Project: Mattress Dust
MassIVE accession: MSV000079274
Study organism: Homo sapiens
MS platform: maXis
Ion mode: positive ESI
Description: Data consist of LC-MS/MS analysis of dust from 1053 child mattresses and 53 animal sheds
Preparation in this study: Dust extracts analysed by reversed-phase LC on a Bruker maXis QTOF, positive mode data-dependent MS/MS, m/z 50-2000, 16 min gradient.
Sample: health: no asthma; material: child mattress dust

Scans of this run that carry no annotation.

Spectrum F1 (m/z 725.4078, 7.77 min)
#mass|rel_int
497.2669|1
625.3156|2
723.4788|1
725.4068|100

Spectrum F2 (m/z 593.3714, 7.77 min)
#mass|rel_int
117.0917|4
133.0868|6
144.0759|4
177.1103|7
593.3677|100

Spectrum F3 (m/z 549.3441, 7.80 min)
#mass|rel_int
133.0874|7
144.0754|6
177.1142|10
289.1635|5
333.1876|7
549.3412|100

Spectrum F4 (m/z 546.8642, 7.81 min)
#mass|rel_int
133.0867|100
144.0764|40
177.1114|63
221.1359|39
333.1898|56

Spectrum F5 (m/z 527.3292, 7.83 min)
#mass|rel_int
133.0873|5
144.0778|7
177.1097|6
333.1831|8
377.2152|5
527.3278|100

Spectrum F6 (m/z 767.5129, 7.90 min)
#mass|rel_int
399.1809|4
767.5137|100

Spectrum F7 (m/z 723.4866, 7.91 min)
#mass|rel_int
399.1764|2
723.4854|100

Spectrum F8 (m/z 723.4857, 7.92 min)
#mass|rel_int
443.2037|3
723.4849|100

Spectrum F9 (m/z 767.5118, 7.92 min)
#mass|rel_int
341.2626|5
443.2037|10
765.4137|4
767.5110|100

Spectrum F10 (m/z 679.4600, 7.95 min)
#mass|rel_int
371.1688|3
677.3690|4
679.4581|100

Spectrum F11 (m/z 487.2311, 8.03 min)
#mass|rel_int
142.9395|14
365.1441|5
367.2825|9
383.1575|6
401.1640|7
419.1783|13
420.1830|6
437.1863|10
487.2288|100

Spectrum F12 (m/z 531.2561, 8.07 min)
#mass|rel_int
142.9388|4
411.3069|15
412.3107|4
451.2993|6
529.3750|3
531.2556|100

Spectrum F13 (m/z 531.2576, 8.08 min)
#mass|rel_int
142.9367|4
411.3082|16
412.3026|4
451.2994|4
531.2564|100

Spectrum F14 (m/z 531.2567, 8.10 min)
#mass|rel_int
411.3086|16
531.2566|100

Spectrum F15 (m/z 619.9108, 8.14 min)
#mass|rel_int
102.0656|42
133.0843|75
144.0761|100
166.0894|46
177.1114|88
221.1389|37
289.1585|54
333.1898|80
377.2196|35
419.2274|57

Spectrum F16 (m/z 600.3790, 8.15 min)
#mass|rel_int
102.0678|3
133.0869|3
144.0771|3
155.1002|3
166.0913|5
289.1643|4
333.1883|7
517.3701|5
518.3692|3
600.3760|100

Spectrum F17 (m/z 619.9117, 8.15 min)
#mass|rel_int
133.0837|100
144.0772|78
161.1215|33
166.0916|30
177.1130|95
188.1024|40
257.2432|35
333.1896|52
377.2233|43
393.9686|36

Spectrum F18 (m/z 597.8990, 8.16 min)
#mass|rel_int
133.0871|39
144.0769|51
166.0874|21
177.1122|34
188.1080|15
221.1427|26
289.1645|20
333.1895|28
375.1955|15
377.2150|15
517.3691|78
518.3715|28
595.3795|100
596.3848|49

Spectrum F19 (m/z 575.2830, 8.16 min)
#mass|rel_int
133.0867|21
144.0782|10
166.0888|8
177.1135|25
188.1018|10
221.1385|8
289.1637|10
333.1901|12
377.2152|8
419.2299|9
421.2384|6
455.3279|8
573.3963|6
575.2812|100

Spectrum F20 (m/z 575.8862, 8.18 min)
#mass|rel_int
131.0723|23
133.0871|100
144.0760|89
166.0891|38
177.1122|97
188.1002|46
221.1393|40
289.1590|63
333.1895|68
375.2036|42
377.2171|58
385.2511|28
455.3315|64
495.3289|32

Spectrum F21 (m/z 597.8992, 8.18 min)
#mass|rel_int
133.0862|15
144.0779|8
166.0896|10
177.1109|9
333.1885|10
377.2159|7
517.3708|100
518.3733|38
595.3822|83
596.3815|51

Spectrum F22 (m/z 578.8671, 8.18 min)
#mass|rel_int
133.0876|6
144.0757|3
177.1127|5
221.1405|2
289.1598|4
333.1890|5
377.2148|2
378.2194|2
575.2834|3
576.2866|9
577.2838|4
578.8651|100

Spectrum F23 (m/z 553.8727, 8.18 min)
#mass|rel_int
133.0861|22
144.0761|7
166.0893|8
177.1120|18
188.1036|7
221.1370|4
333.1890|9
377.2115|6
419.2278|5
473.3436|100
474.3474|26
475.3499|6
551.3567|32
552.3574|13

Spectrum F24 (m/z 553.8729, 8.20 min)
#mass|rel_int
133.0861|22
144.0775|10
166.0923|10
177.1129|18
221.1397|9
289.1609|8
333.1867|23
377.2133|14
378.2143|9
399.2780|7
473.3441|100
474.3463|32
551.3539|65
552.3552|39

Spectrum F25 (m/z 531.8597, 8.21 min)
#mass|rel_int
102.0671|21
133.0864|97
144.0775|53
146.0942|26
155.1005|29
166.0918|38
177.1121|100
188.1034|32
221.1378|39
257.2485|20
289.1663|23
333.1867|76
377.2162|47
525.2885|21

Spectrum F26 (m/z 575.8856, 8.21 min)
#mass|rel_int
102.0685|46
133.0899|100
144.0801|56
177.1122|70
215.1319|50
216.1385|47
283.2630|53
284.2664|64
333.1869|73
375.1997|35
377.2155|45
455.3354|67
495.3320|42

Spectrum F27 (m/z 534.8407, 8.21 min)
#mass|rel_int
124.0797|2
133.0859|8
133.1150|1
144.0767|2
177.1126|4
221.1398|3
265.1620|2
289.1649|2
333.1878|4
377.2144|2
421.2261|2
525.2831|2
532.8286|1
534.8398|100

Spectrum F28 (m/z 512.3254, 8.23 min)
#mass|rel_int
133.0857|6
144.0775|3
166.0902|2
177.1130|4
221.1412|2
289.1626|3
333.1872|4
375.1972|1
377.2150|2
385.2574|1
421.2401|1
509.3148|2
509.8185|2
512.3240|100

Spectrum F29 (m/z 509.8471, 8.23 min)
#mass|rel_int
133.0871|75
144.0777|43
166.0916|9
177.1127|61
188.1044|17
221.1371|14
289.1620|22
333.1874|31
375.2015|12
377.2148|19
463.2410|10
487.3067|9
507.3279|100
508.3334|44

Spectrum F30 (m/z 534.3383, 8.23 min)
#mass|rel_int
133.0881|5
144.0769|3
166.0901|2
177.1126|4
188.1017|1
289.1627|3
333.1881|4
377.2144|3
531.3292|1
531.3796|2
531.8295|2
532.3348|2
532.3914|2
534.3386|100

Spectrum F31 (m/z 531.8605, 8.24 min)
#mass|rel_int
102.0662|23
133.0864|77
144.0780|78
166.0893|34
177.1112|100
188.1045|15
221.1387|34
289.1662|31
290.1707|16
333.1881|81
334.1917|23
377.2163|24
463.2420|15

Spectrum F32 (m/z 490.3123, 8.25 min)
#mass|rel_int
133.0861|6
144.0770|4
166.0891|2
177.1127|3
188.1031|1
221.1388|2
289.1634|3
333.1884|5
334.1895|2
377.2136|3
481.2640|2
487.3004|2
487.8020|2
490.3119|100

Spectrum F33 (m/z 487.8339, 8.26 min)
#mass|rel_int
102.0692|14
133.0863|100
144.0764|40
166.0906|29
177.1129|61
210.1166|16
221.1407|22
277.0979|15
289.1627|35
333.1894|70
334.1919|14
375.1984|20
377.2133|37
378.2163|14

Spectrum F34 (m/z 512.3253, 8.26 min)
#mass|rel_int
133.0860|4
144.0771|5
166.0885|5
177.1107|6
221.1378|2
289.1637|2
333.1879|5
377.2133|5
468.3047|3
481.2608|2
509.3193|3
509.8117|4
510.3235|2
512.3237|100

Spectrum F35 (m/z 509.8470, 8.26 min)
#mass|rel_int
133.0887|11
144.0771|12
177.1124|10
221.1398|4
289.1664|6
333.1901|6
375.1993|5
377.2129|5
507.3294|100
508.3307|42

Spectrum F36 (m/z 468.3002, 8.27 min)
#mass|rel_int
102.0668|2
133.0869|5
144.0756|3
166.0907|2
177.1128|6
221.1389|3
289.1631|3
333.1894|4
375.1928|2
377.2123|3
419.2230|2
465.2948|3
465.7912|3
468.2986|100

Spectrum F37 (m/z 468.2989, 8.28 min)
#mass|rel_int
133.0861|6
144.0772|4
166.0902|3
177.1120|3
221.1378|2
277.0944|2
287.1428|2
289.1632|5
333.1891|6
377.2134|3
465.2870|3
465.7922|5
466.2986|2
468.2979|100

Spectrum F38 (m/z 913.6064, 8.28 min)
#mass|rel_int
133.0875|1
177.1129|1
221.1403|1
909.6557|2
910.6716|1
913.6059|100

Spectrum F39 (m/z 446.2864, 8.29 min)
#mass|rel_int
102.0685|6
133.0876|8
144.0790|5
166.0884|3
177.1132|8
221.1388|3
289.1643|3
333.1836|8
377.2092|6
401.1658|3
437.2392|5
443.2745|4
443.7765|6
446.2854|100

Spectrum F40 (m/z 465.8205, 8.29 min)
#mass|rel_int
117.0920|13
133.0861|33
144.0775|13
166.0899|9
177.1133|20
188.1010|8
233.0681|8
289.1621|18
333.1892|21
377.2137|16
419.2320|10
443.2807|8
463.3018|100
464.3063|59

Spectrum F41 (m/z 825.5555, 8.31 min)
#mass|rel_int
133.0858|1
825.5549|100

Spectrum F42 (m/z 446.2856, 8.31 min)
#mass|rel_int
133.0855|6
177.1116|6
289.1646|3
331.1710|3
333.1874|4
334.1855|3
377.2170|6
401.1632|4
419.2282|3
443.2697|8
443.7768|3
446.2845|100

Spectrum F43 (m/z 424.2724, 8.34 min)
#mass|rel_int
133.0894|4
177.1097|4
324.3259|100
424.2709|26

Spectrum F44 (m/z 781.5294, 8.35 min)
#mass|rel_int
781.5291|100

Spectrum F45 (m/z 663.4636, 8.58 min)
#mass|rel_int
663.4633|100

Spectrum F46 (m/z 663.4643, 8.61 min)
#mass|rel_int
297.2415|3
663.4619|100

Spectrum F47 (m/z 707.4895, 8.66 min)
#mass|rel_int
385.1763|4
707.4893|100

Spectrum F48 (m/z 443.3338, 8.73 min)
#mass|rel_int
311.2951|96
312.2974|15
325.3087|4
443.3334|100

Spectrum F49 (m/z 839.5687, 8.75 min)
#mass|rel_int
545.2779|2
839.5682|100

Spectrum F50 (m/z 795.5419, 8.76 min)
#mass|rel_int
283.2626|2
795.5426|100

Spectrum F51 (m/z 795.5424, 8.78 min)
#mass|rel_int
133.0859|1
283.2607|1
795.5418|100

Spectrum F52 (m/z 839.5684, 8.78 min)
#mass|rel_int
839.5671|100

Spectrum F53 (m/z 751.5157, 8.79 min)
#mass|rel_int
750.5511|2
751.5166|100

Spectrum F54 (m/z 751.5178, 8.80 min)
#mass|rel_int
177.1136|1
751.5174|100

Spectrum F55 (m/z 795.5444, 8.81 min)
#mass|rel_int
795.5447|100

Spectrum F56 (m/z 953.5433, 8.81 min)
#mass|rel_int
953.5457|100

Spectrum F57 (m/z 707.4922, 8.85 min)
#mass|rel_int
707.4912|100
707.6396|1

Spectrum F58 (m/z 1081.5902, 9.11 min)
#mass|rel_int
1081.5901|100

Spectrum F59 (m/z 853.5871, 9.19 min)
#mass|rel_int
133.0865|5
853.5864|100

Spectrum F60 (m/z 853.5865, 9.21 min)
#mass|rel_int
133.0897|4
853.5853|100

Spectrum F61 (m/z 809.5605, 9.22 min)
#mass|rel_int
184.0743|2
471.2354|4
809.5599|100

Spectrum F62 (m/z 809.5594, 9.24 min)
#mass|rel_int
134.0902|2
184.0761|1
471.2338|2
809.5595|100

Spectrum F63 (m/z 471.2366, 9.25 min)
#mass|rel_int
142.9390|16
353.3369|3
391.2743|6
392.2847|3
471.2361|100

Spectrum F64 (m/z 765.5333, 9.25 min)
#mass|rel_int
764.1427|1
764.4656|2
764.8025|2
765.5323|100

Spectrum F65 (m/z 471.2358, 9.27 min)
#mass|rel_int
142.9395|21
391.2751|5
471.2357|100

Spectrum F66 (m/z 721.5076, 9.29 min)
#mass|rel_int
133.0857|1
721.5067|100

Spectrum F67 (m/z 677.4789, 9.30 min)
#mass|rel_int
677.4807|100

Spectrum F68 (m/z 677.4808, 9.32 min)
#mass|rel_int
677.4811|100

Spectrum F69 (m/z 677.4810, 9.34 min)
#mass|rel_int
177.1138|1
677.4809|100

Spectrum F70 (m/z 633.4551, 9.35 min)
#mass|rel_int
413.3304|1
633.4542|100

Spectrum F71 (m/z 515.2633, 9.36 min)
#mass|rel_int
142.9385|11
144.9350|1
160.9483|1
195.0688|1
347.2515|1
391.2760|1
395.3142|6
396.3148|2
411.3020|1
435.3047|5
436.3063|2
515.2625|100

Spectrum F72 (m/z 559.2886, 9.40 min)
#mass|rel_int
142.9391|3
391.2773|1
439.3372|9
440.3461|4
479.3357|2
480.3336|1
559.2888|100

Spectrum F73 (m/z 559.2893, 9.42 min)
#mass|rel_int
142.9410|2
439.3401|5
440.3496|2
479.3284|3
480.3311|2
501.3654|2
559.2878|100

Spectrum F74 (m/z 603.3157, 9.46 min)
#mass|rel_int
177.1101|3
483.3649|10
484.3695|4
523.3455|3
600.3958|4
603.3149|100

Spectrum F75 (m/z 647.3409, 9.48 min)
#mass|rel_int
133.0873|2
527.3917|4
528.3994|2
567.3868|2
647.3416|100

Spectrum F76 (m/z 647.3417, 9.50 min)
#mass|rel_int
527.3928|8
528.3932|2
567.3879|2
647.3412|100

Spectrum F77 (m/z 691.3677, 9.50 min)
#mass|rel_int
571.4144|4
572.4202|2
691.3680|100

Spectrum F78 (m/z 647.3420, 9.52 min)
#mass|rel_int
133.0859|1
527.3950|6
528.3963|2
567.3738|1
647.3416|100

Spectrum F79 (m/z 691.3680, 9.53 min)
#mass|rel_int
133.0885|1
571.4193|2
572.4193|1
689.4310|1
691.3661|100

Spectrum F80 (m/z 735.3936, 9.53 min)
#mass|rel_int
133.0883|1
379.2812|13
380.2867|3
545.3416|2
615.4418|4
634.4553|2
732.4982|2
733.4443|5
735.3928|100

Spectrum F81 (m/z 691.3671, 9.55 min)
#mass|rel_int
571.4177|4
591.4339|1
688.4632|2
691.3666|100

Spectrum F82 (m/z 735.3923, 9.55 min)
#mass|rel_int
184.0745|3
379.2809|8
380.2831|2
615.4424|2
633.4519|2
634.4517|2
635.4598|3
733.4467|2
735.3923|100

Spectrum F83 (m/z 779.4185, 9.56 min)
#mass|rel_int
369.2927|3
678.4792|4
679.4828|6
779.4185|100

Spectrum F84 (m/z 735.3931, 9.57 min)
#mass|rel_int
379.2787|3
436.3370|4
615.4405|3
733.4540|3
735.3937|100

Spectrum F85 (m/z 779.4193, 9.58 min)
#mass|rel_int
369.2982|15
678.4822|4
779.4183|100

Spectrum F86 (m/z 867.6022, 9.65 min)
#mass|rel_int
867.6010|100

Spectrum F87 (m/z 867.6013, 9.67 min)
#mass|rel_int
867.6004|100

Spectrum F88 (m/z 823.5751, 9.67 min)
#mass|rel_int
823.5751|100

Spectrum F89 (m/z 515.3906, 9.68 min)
#mass|rel_int
515.3911|100

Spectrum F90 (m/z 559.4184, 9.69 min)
#mass|rel_int
161.0945|5
559.4169|100

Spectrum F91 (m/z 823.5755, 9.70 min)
#mass|rel_int
823.5735|100
